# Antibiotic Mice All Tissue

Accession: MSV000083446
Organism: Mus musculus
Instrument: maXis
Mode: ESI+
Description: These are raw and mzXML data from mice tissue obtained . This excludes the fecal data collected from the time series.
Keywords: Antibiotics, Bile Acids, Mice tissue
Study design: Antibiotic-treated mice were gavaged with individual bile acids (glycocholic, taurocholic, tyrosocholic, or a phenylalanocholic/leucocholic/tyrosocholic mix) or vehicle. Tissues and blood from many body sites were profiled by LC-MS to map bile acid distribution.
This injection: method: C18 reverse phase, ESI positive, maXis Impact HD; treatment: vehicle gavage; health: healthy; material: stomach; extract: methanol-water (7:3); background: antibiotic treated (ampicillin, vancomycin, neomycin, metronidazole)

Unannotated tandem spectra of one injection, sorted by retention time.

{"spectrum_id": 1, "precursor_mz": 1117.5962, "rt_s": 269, "x": [1117.6033,818.3851,807.3951,806.3953,805.4008,804.3957,786.4746,785.4612,784.4572,671.3797,620.3271,619.3254,618.3281,593.2724,499.2942,487.2314,471.2621,447.2234,443.2615,412.2619,359.1747,358.1759,316.0807,314.2095,260.1612,226.1158,207.0634,201.1241], "I": [100,7,7,9,29,59,6,32,58,9,7,22,51,8,11,7,13,7,7,6,8,9,6,6,6,7,6,7]}

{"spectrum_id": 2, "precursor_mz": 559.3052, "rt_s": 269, "x": [472.2628,471.2621,447.2333,443.2630,374.2065,359.1781,358.1765,336.1412,335.1492,334.1442,314.2086,263.1357,261.1225,238.0952,237.0905,217.1322,201.1229,185.0936,183.1491,174.1365,173.1292,166.0880,157.0999,150.0603,146.1224,136.0779,110.0705,86.0954], "I": [18,47,14,25,10,16,29,8,18,86,17,11,17,11,19,11,100,22,10,12,74,8,7,20,13,15,9,9]}

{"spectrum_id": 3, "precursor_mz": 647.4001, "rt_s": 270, "x": [644.0154,639.4084,638.3500,627.3880,542.2985,527.3273,526.3272,485.2725,456.2817,414.2414,411.2671,384.2283,317.1912,316.1889,313.1915,298.1777,280.1649,270.1848,231.1633,230.1592,229.1557,211.1430,201.1241,200.1052,185.0956,183.1523,136.0776,129.1035], "I": [2,3,2,3,4,7,17,2,3,2,4,3,5,18,6,10,4,2,2,14,100,2,3,3,4,3,3,3]}

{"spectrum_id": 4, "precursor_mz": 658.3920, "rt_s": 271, "x": [655.3884,649.3732,640.4108,548.3126,527.3277,526.3340,373.1886,370.2079,338.1697,321.1700,316.1900,313.1920,302.1485,298.1834,268.1688,245.1366,230.1624,229.1563,227.1781,211.1435,201.1255,200.1042,185.0965,183.1571,182.0910,177.0545,157.1372,129.1049], "I": [9,6,6,6,6,14,6,7,8,6,20,17,6,7,6,6,16,100,10,10,6,14,5,6,5,6,6,10]}

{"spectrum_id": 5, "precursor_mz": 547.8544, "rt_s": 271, "x": [526.3277,457.2857,456.2893,438.2781,428.2910,411.2615,385.2498,344.2085,343.2037,325.1917,317.1929,316.1904,315.2098,299.1820,298.1808,280.1725,272.1595,230.1614,230.1171,229.1578,215.1401,211.1469,187.1490,185.1307,185.0940,183.1520,157.0993,86.0966], "I": [6,5,13,5,9,5,4,3,16,5,4,13,7,4,13,3,6,15,4,100,4,10,4,7,5,6,3,4]}

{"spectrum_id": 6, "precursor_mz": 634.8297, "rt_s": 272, "x": [626.3791,625.3807,608.3488,597.3831,527.3370,526.3306,512.2909,508.3198,495.2634,426.2773,426.2139,411.2690,384.2299,376.2301,317.1976,316.1927,313.1927,299.1836,298.1802,280.1710,245.1339,230.1626,229.1580,217.1390,211.1465,200.1064,185.0962,183.1514], "I": [4,9,3,3,6,13,6,2,3,2,5,3,4,7,3,17,7,3,13,4,3,16,100,2,6,4,4,5]}

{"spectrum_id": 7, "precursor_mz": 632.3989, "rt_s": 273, "x": [626.3843,625.3783,597.3775,527.3387,526.3331,512.2941,495.2654,455.2690,426.2805,426.2117,384.2323,367.2059,317.1938,316.1924,313.1942,298.1811,280.1716,230.1622,229.1592,211.1491,200.1071,185.0954,183.1516], "I": [3,12,3,4,13,7,4,3,2,3,5,3,2,18,7,13,3,12,100,4,4,3,4]}

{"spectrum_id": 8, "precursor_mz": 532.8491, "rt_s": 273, "x": [526.3294,511.3702,426.2830,398.2835,393.2520,381.2503,355.2374,317.1993,316.1920,314.1917,313.1925,298.1821,285.1957,284.2029,280.1724,242.1544,230.1612,229.1583,227.1836,211.1456,201.1272,197.1295,185.1328,185.0939,183.1513,157.1364,143.1217,86.0985], "I": [4,4,14,6,3,4,5,3,16,4,19,10,4,4,9,8,16,100,3,9,6,4,14,6,11,5,4,5]}

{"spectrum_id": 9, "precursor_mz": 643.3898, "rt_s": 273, "x": [639.4199,634.3882,625.3827,608.3634,527.3353,526.3325,438.2463,384.2284,367.2023,317.2054,316.1972,313.1974,312.2057,298.1782,296.1645,280.1728,230.1631,229.1590,211.1511,207.0718,201.1234,200.1039,185.0963,183.1539,182.0953,172.1131,166.0885,86.0986], "I": [3,3,4,3,4,13,3,3,3,3,17,11,5,7,4,4,11,100,3,4,3,10,4,2,3,6,3,4]}

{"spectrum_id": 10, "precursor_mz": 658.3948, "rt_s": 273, "x": [656.3665,655.3890,642.4361,572.4080,571.3952,548.3123,527.3251,526.3325,459.3164,458.3143,397.2228,316.1907,298.1762,258.1106,238.1380,237.1416,230.1614,229.1589,211.1517,201.1243,200.1063,187.0730,185.0944,183.1546,159.0946,102.0565,86.0981,84.0816], "I": [7,7,10,6,10,7,5,13,11,26,5,23,5,6,7,12,6,100,5,6,15,8,5,8,7,7,5,5]}

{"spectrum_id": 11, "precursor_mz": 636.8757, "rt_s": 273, "x": [600.3519,583.3289,526.3255,487.2465,463.2649,426.2108,377.2371,376.2319,373.1964,355.2362,342.1885,316.1883,312.1917,298.1825,280.1707,245.1316,231.1620,230.1609,229.1582,215.1473,211.1476,185.1292,183.1508,177.0511,171.1204,166.0890,120.0787,101.0727], "I": [11,11,15,12,18,12,20,54,14,10,14,21,15,20,15,11,13,23,100,12,48,12,27,11,10,33,13,13]}

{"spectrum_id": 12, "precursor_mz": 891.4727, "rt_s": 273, "x": [891.4719,630.3616,629.3465,602.3411,601.3484,569.3192,560.2952,517.2580,516.2502,488.2587,391.2045,389.2266,370.1910,369.1834,314.2059,276.1392,263.1409,243.1466,241.1207,235.1495,229.1520,226.1215,213.1270,207.0694,201.1295,187.1091,177.0537,173.0922], "I": [31,28,100,19,36,12,19,20,69,19,15,14,16,72,21,18,44,17,27,13,15,27,48,15,28,15,14,12]}

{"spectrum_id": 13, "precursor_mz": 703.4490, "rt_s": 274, "x": [477.2865,365.1968,364.1936,358.2179,346.1818,268.1417,267.1393,260.1100,249.1269,246.1327,245.1326,228.1824,227.1792,218.1384,217.1368,215.1401,211.1462,200.1884,199.1835,197.1271,183.1538,136.0752,129.1046,120.0830,104.0537,102.0572,86.0961,84.0829], "I": [13,23,100,6,15,5,36,9,6,9,73,10,61,8,77,6,10,7,27,5,6,5,12,13,6,6,5,8]}

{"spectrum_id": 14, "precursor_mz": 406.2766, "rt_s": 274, "x": [315.0524,303.0320,292.1427,280.1682,278.1298,276.1155,259.2028,233.1661,229.1627,228.0610,205.1745,183.1530,166.0964,157.1035,155.1211,147.1183,147.1013,146.1185,143.1164,141.1041,121.0862,120.0834,110.0744,103.0534,86.0982,77.0883], "I": [4,3,3,3,3,3,4,20,3,4,3,4,4,5,3,3,4,8,3,3,12,100,4,6,19,3]}

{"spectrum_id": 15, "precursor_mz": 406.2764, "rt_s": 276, "x": [393.9706,295.1863,236.0672,233.1714,205.1043,186.9670,158.0161,146.1186,146.1011,139.0941,138.0550,127.0855,121.0781,120.1050,120.0813,103.0571,86.0979], "I": [3,3,3,11,3,4,3,16,4,3,3,3,3,3,100,5,18]}

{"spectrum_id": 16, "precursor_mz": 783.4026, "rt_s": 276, "x": [731.4425,672.8473,637.2951,612.3630,611.3657,583.3751,523.2554,498.2810,433.2051,432.2063,414.1831,413.2545,371.2243,370.2180,321.1518,320.1483,319.1561,319.1326,318.1549,257.1340,242.1440,230.1023,229.1047,221.0969,213.1312,174.0603,146.0648,101.0758], "I": [9,9,20,34,62,13,8,26,14,27,13,13,13,20,8,10,14,8,100,12,13,11,18,14,9,17,8,9]}

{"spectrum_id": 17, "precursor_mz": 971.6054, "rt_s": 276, "x": [971.6088,883.5777,882.5730,770.4774,769.4662,746.4398,745.4361,641.4396,634.3605,633.3525,632.3514,614.3318,544.3093,543.3082,504.2929,471.3064,437.3250,430.2129,353.1931,352.2122,323.1895,302.1556,227.1750,217.1335,211.1504,207.0709,190.0565,183.1498], "I": [66,7,15,13,15,8,23,4,13,46,100,4,6,19,4,5,5,14,5,5,4,7,9,6,7,12,4,5]}

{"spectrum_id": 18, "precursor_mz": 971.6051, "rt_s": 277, "x": [971.6097,968.5680,883.5784,882.5705,804.4481,770.4672,769.4813,746.4396,745.4494,656.4043,641.4107,633.3550,632.3488,543.2955,515.3034,431.2167,430.2191,352.1016,340.2651,326.2479,263.1376,245.1326,229.1495,227.1799,217.1323,201.1286,199.1864,183.1521], "I": [56,7,6,17,8,13,10,12,11,8,8,40,100,15,7,7,12,7,11,11,7,9,11,16,18,12,10,8]}

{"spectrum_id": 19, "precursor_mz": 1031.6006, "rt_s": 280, "x": [1031.5974,1014.6078,538.2922,518.3015,517.3099,516.3065,500.3041,499.3014,498.2946,482.2925,481.2863,481.2385,480.2849,480.2209,464.2775,463.2795,463.2245,462.2750,338.2563,337.2580,208.0677], "I": [19,2,2,4,11,44,9,29,100,9,27,2,87,4,7,36,2,93,3,8,3]}

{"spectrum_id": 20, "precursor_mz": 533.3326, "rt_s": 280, "x": [481.2874,480.2857,465.2740,464.2610,463.2763,462.2744,354.1865,339.2682,338.2588,337.2560,319.2462,295.2456,242.1584,229.1623,227.1818,227.1475,216.1927,213.1670,211.1492,209.1328,208.0658,199.1498,197.1334,159.1178,147.1171,126.0243,120.0844,110.0708], "I": [7,14,5,5,34,100,6,6,12,53,23,6,4,7,12,23,4,23,7,12,12,13,4,4,4,25,5,6]}

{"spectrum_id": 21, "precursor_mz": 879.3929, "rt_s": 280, "x": [879.3839,676.3850,617.2585,616.2456,615.2422,587.2479,563.2944,462.2776,440.1920,439.1904,437.1692,435.2437,422.1612,411.1952,358.1763,337.2560,323.0938,314.2191,291.1423,291.0720,266.1667,265.1553,248.1298,217.1379,201.1262,183.1510,177.0571,173.1299], "I": [6,6,5,33,45,12,8,11,9,56,5,25,5,18,5,7,19,8,5,5,5,5,5,6,17,8,100,5]}

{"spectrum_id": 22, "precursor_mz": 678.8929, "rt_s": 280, "x": [646.3466,646.3081,645.3370,599.3671,549.2998,487.2810,486.2790,462.2761,395.2397,373.2000,352.1619,335.1817,302.1196,298.1758,290.1177,253.1062,251.1111,245.1444,243.1532,227.1782,226.1240,217.1242,203.1132,201.1222,199.1810,189.0911,164.0756,136.0784], "I": [33,13,73,14,13,15,62,10,11,26,44,13,11,11,11,19,100,12,10,28,18,14,10,12,33,24,99,9]}

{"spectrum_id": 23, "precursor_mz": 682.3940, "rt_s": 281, "x": [652.3630,646.3467,645.3295,599.3518,599.3036,564.3218,540.3094,539.2914,487.2818,486.2722,462.2704,454.2373,409.1977,408.1937,408.1577,296.1673,295.1690,251.1087,246.1336,245.1285,217.1339,213.1249,205.1024,201.1246,185.1766,164.0781,136.0788,86.1001], "I": [12,14,21,15,12,10,26,100,13,15,22,10,19,17,10,21,48,17,18,41,44,11,15,25,12,23,80,17]}

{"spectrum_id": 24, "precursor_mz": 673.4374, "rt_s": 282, "x": [450.2072,440.1840,376.1663,358.2144,335.1875,334.1808,314.2029,246.1346,245.1317,243.1360,242.1538,237.1266,228.1849,227.1781,226.1225,218.1389,217.1367,211.1487,200.1698,199.1830,199.1488,195.0911,183.1580,178.0624,129.1035,120.0837,110.0725,86.1011], "I": [6,5,6,10,16,100,8,5,48,8,13,41,9,56,6,5,47,6,5,24,6,6,9,10,6,11,8,6]}

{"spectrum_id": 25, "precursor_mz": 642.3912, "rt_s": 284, "x": [637.3328,614.3934,613.4011,501.3203,500.3094,472.2764,471.2609,412.2622,411.2653,359.1762,358.1763,315.2133,314.2101,298.1773,280.1657,229.1653,212.1416,204.1423,203.1411,202.1271,201.1250,199.1813,185.0926,173.1297,167.0830,136.0755,87.1035,86.0977], "I": [4,4,9,7,13,7,27,4,13,4,11,6,40,14,8,4,5,5,67,15,100,4,5,24,5,5,5,33]}

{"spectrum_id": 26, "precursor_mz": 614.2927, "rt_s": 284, "x": [469.2545,468.2545,451.2435,450.2445,438.2386,348.1950,323.2202,322.2190,293.2112,292.2003,275.1753,248.1325,245.1367,234.1126,221.1284,218.1268,217.1436,205.1071,204.1031,178.0585,177.0582,172.1512,169.1021,147.0447,145.0314,141.1012,119.0523,110.0732], "I": [21,87,12,37,11,8,10,25,10,44,29,5,5,7,7,5,7,25,100,14,46,9,6,57,5,9,5,15]}

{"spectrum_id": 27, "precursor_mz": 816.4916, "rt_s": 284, "x": [645.3297,505.2974,504.2961,503.2915,483.3044,482.3057,373.1819,370.2216,369.2211,358.1819,352.2245,341.2138,331.1698,320.1608,298.1821,280.1662,261.1238,256.1309,251.1128,238.1235,226.1188,201.1276,195.1149,173.1298,159.0918,136.0787,129.1063,126.0578], "I": [9,8,35,100,4,11,5,4,6,10,4,7,5,5,5,5,6,7,6,6,8,16,8,5,6,7,8,5]}

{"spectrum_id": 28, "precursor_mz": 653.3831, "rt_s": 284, "x": [500.3080,496.7762,411.2737,375.2013,358.1822,337.1941,336.1877,314.2100,300.1587,298.1755,271.1800,269.1936,258.1304,243.1721,242.1487,237.1346,229.1492,207.1103,204.1427,203.1425,202.1300,201.1246,183.1524,174.1317,173.1304,129.1023,102.0529,86.0968], "I": [6,12,5,6,7,8,10,33,5,6,5,8,6,13,8,5,7,5,7,12,15,100,12,6,31,6,8,19]}

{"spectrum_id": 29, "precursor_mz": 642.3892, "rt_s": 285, "x": [637.3403,613.3914,500.3154,498.2614,480.2522,472.2614,471.2652,468.2535,443.2678,411.2604,358.1771,315.2122,314.2097,298.1768,280.1703,269.1859,229.1600,204.1423,203.1405,202.1258,201.1234,185.0920,180.1040,174.1331,173.1298,167.0801,136.0743,86.0962], "I": [7,8,12,8,8,7,20,7,6,13,12,6,36,10,12,7,10,8,54,12,100,6,5,6,38,5,6,31]}

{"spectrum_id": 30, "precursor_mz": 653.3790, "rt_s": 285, "x": [525.2677,496.7884,471.2590,315.2036,314.2076,308.1964,295.2228,269.1929,263.1435,261.1258,243.1677,242.1466,217.0831,211.1310,204.1450,203.1415,202.1303,201.1247,195.1134,183.1539,177.0556,173.1299,166.0904,147.0775,141.1016,136.0752,129.1063,86.0983], "I": [13,13,7,7,30,10,6,8,9,8,25,7,9,7,8,35,10,100,6,8,20,27,11,8,9,7,13,23]}

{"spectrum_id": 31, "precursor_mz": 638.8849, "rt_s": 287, "x": [584.3397,525.2872,472.2799,471.2604,468.2527,450.2426,411.2573,397.2042,379.1987,358.1767,324.2325,316.1693,314.2116,300.1909,298.1765,280.1666,268.1722,243.1742,242.1547,229.1567,226.1107,203.1392,201.1227,173.1311,129.1025,120.0805,102.8984,86.0942], "I": [11,11,9,20,14,15,9,19,21,14,9,9,22,9,17,25,15,20,9,88,10,58,100,15,9,9,9,21]}

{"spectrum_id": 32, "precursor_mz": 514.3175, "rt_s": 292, "x": [508.3140,480.3208,463.2580,452.2910,426.2365,395.2286,377.2259,376.2252,355.2349,339.2083,327.2426,299.1820,298.1781,280.1684,279.1729,243.1521,242.1521,214.1573,211.1450,197.1289,185.0945,184.1536,183.1497,177.0557,166.0879,157.0983,120.0808,86.0978], "I": [11,9,14,7,8,7,11,49,12,7,15,7,46,19,17,10,100,18,63,8,12,8,57,17,57,8,41,21]}

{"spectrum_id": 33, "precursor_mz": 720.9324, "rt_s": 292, "x": [674.3959,673.3965,656.3875,655.3828,627.3806,542.2971,527.3121,524.3224,508.3142,485.2743,463.2587,411.2602,384.2259,378.2345,377.2279,376.2249,313.1885,299.1840,298.1780,280.1687,279.1738,212.1440,211.1446,200.1039,185.0924,183.1500,166.0851,120.0794], "I": [14,34,8,17,3,5,4,4,4,3,21,4,8,4,23,100,7,4,16,13,8,4,29,11,4,19,8,5]}

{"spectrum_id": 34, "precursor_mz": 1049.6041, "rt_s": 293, "x": [1049.6095,932.6596,684.3077,505.2506,493.2187,491.2322,391.1959,382.2056,377.2340,373.1913,373.1012,313.1969,312.1910,300.1874,281.1066,255.1449,241.1282,226.1234,215.1379,208.0623,207.0624,204.0937,202.1217,181.0534,177.0549,175.0475,130.0636,86.0954], "I": [100,3,3,3,4,5,4,3,4,5,3,3,14,4,3,3,4,4,6,4,3,3,3,3,4,4,5,3]}

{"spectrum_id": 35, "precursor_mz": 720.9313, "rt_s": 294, "x": [675.4058,674.4003,673.3958,656.3820,655.3827,638.3551,637.3760,627.3848,543.2988,542.3005,525.2678,524.8151,508.3169,485.2708,464.2610,463.2575,414.2377,377.2300,376.2255,313.1889,298.1787,280.1673,279.1711,212.1480,211.1456,200.1057,183.1513,166.0898], "I": [4,15,41,10,21,4,5,5,3,6,4,4,6,4,6,24,5,24,100,11,15,12,8,3,32,5,16,4]}

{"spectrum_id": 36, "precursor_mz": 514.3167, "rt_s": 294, "x": [508.3142,464.2577,463.2607,462.2745,411.2601,377.2351,376.2251,356.2421,355.2372,339.2019,327.2414,298.1767,281.1733,280.1656,279.1698,243.1532,242.1515,215.1580,214.1568,213.1492,211.1461,185.0927,184.1530,183.1522,177.0582,166.0867,120.0834,86.0964], "I": [12,8,24,10,17,10,64,8,19,9,15,48,12,18,23,18,100,11,39,10,65,18,12,38,8,61,43,27]}

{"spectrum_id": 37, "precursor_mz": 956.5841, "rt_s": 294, "x": [956.5906,791.5022,786.4838,675.3975,674.4004,673.3953,582.3741,581.3715,564.3510,563.3567,553.3757,508.3132,494.3399,468.2827,466.3462,464.2593,463.2564,381.2503,377.2279,376.2257,299.1796,298.1784,284.2009,280.1674,228.1711,211.1454,183.1505,171.1139], "I": [67,14,16,7,51,100,30,76,7,14,15,8,6,13,7,10,40,14,18,87,8,63,12,22,12,22,15,6]}

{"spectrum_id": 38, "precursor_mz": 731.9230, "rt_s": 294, "x": [731.9142,722.9255,696.3864,695.3745,675.3909,674.3883,673.3928,655.3765,542.2951,486.2780,485.2883,467.2518,463.2586,414.2357,397.2123,378.2303,377.2273,376.2261,313.1880,298.1706,296.1636,295.1763,280.1655,211.1466,200.1044,183.1525,172.1096,166.0867], "I": [8,7,8,16,8,8,24,19,8,7,10,7,15,9,10,9,31,100,42,8,6,8,10,35,41,10,15,11]}

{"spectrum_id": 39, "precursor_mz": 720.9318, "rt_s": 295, "x": [674.3983,673.3975,656.3814,655.3820,638.3729,637.3644,627.3921,542.2994,508.3113,464.2631,463.2584,414.2378,378.2325,377.2281,376.2253,313.1915,299.1785,298.1794,280.1677,279.1707,212.1471,211.1451,201.1068,200.1032,184.1523,183.1508,166.0869,120.0808], "I": [18,50,8,28,6,6,7,10,6,6,25,5,5,30,100,20,6,14,17,10,7,42,5,16,5,20,9,4]}

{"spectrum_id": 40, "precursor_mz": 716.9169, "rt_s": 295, "x": [716.9203,674.3970,673.3907,655.3836,627.3802,625.3772,485.2429,464.2606,463.2567,455.2610,438.2379,427.2738,384.2226,377.2284,376.2231,367.2035,340.2637,313.1877,298.1756,296.1619,280.1638,279.1722,211.1456,200.1017,183.1517,182.0870,172.1084,166.0873], "I": [9,9,28,13,6,15,5,6,14,17,7,6,9,26,100,8,7,33,13,10,13,6,28,22,8,6,8,7]}

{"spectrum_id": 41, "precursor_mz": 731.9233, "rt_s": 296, "x": [695.3745,673.3827,656.3806,655.3830,643.9999,525.2530,463.2530,398.2021,378.2334,377.2279,376.2269,358.1913,343.1850,313.1891,286.2111,268.1775,229.1073,228.1285,211.1419,200.1047,185.0933,183.1533,166.0828,160.0782,141.1051,136.0783,120.0810,86.0982], "I": [9,14,11,23,11,12,15,11,10,18,100,9,9,18,11,9,9,11,31,48,13,30,9,8,9,10,15,10]}

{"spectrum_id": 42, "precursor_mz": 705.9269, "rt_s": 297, "x": [674.4055,673.3957,643.9919,626.3592,625.3672,608.3452,597.3835,512.2830,464.2532,463.2530,445.2462,377.2288,376.2237,342.1767,313.1939,299.1799,298.1788,296.1692,280.1674,279.1787,261.1096,211.1446,201.1190,200.1069,190.0496,183.1507,136.0739,120.0846], "I": [18,32,6,8,22,6,6,12,6,26,9,49,100,9,13,6,11,10,11,7,7,43,9,17,8,24,15,9]}

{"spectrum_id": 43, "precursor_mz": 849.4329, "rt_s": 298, "x": [703.3737,673.3325,635.2966,585.2250,536.2883,486.2795,450.2275,449.2196,440.1927,439.1779,359.1776,353.1689,325.1155,292.1308,291.1273,284.1440,265.1535,264.1618,261.1597,256.1470,226.1263,203.1054,185.0936,178.0583,177.0554,162.0586,159.0951,84.0421], "I": [14,10,19,19,8,8,29,100,9,10,9,10,12,10,13,62,10,10,10,29,9,9,9,13,16,10,23,9]}

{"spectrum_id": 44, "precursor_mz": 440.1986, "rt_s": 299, "x": [422.1634,370.0961,360.9302,351.0915,335.9933,326.1155,325.1119,307.0993,293.0920,291.1395,269.1493,265.1529,262.1708,231.1333,219.0813,186.0898,183.1476,178.0576,177.0560,158.1096,148.0600,147.0437,145.0281,132.0751,120.0829,109.1050,98.0591,86.0964], "I": [3,4,3,4,3,9,19,4,8,5,3,4,3,4,3,4,3,10,100,3,3,4,25,3,4,4,4,3]}

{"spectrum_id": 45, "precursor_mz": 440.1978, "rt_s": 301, "x": [440.1929,438.1158,414.0397,409.1815,365.1126,352.2355,351.0923,335.1270,280.2428,280.1653,268.3014,265.1527,265.1292,245.1096,213.1352,191.0386,184.0798,179.0631,178.0593,177.0563,149.0621,145.0280,131.0854,117.0372], "I": [8,6,6,6,6,6,15,8,6,7,5,19,6,6,8,7,6,8,18,100,6,45,8,9]}

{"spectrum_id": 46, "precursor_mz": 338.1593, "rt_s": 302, "x": [178.0583,177.0559,163.0384,150.0672,149.0599,147.0443,146.0324,145.0819,145.0292,144.0804,143.0723,134.0364,118.0359,117.0335,106.0430,89.0364], "I": [9,64,2,2,36,2,9,4,100,19,3,7,5,47,2,5]}

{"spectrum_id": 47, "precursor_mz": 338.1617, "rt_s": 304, "x": [247.0613,218.9984,202.8883,189.9236,189.0499,178.0600,177.0542,163.0340,149.0609,146.0289,145.0301,144.0795,143.0782,135.0449,134.0365,132.0901,121.0980,120.0794,120.0557,117.0620,117.0343,113.0603,90.0388,89.0418], "I": [4,4,6,5,5,8,65,9,22,12,100,22,5,9,11,4,4,7,5,13,30,7,4,9]}

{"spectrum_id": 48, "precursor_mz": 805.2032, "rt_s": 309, "x": [742.4673,741.4698,598.7908,587.2742,542.3424,501.2598,500.2414,406.7501,402.1752,401.1710,371.7397,371.2339,331.1342,330.1285,329.1899,306.1436,302.1401,300.1809,279.1763,259.0985,257.1602,242.1487,241.0830,185.1306,136.0787,121.0812,120.0802,86.0947], "I": [17,20,14,9,10,15,14,11,9,100,11,17,19,36,8,7,16,9,8,18,9,7,25,10,8,9,49,12]}

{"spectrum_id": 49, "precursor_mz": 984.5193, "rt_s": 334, "x": [717.6870,671.2467,665.8661,559.2933,497.2962,481.3651,480.3420,418.2657,411.2987,382.1502,379.2278,355.1656,259.1177,258.1107,242.1475,159.0921], "I": [8,7,6,5,6,5,37,7,6,6,5,5,16,100,5,8]}

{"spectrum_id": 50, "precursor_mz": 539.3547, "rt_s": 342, "x": [435.1099,352.0022,273.1881,257.0500,249.1301,240.1434,237.1358,229.1138,219.9477,185.1254,185.0764,184.0736,177.1631,142.0256,124.9996,104.1078], "I": [4,4,4,4,4,4,4,4,5,4,14,100,4,4,6,28]}

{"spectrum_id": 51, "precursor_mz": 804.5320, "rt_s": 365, "x": [493.2949,492.2962,491.2917,490.2874,433.2220,432.2164,431.2132,431.1573,105.1097,104.1061], "I": [3,2,25,100,2,11,37,3,2,30]}
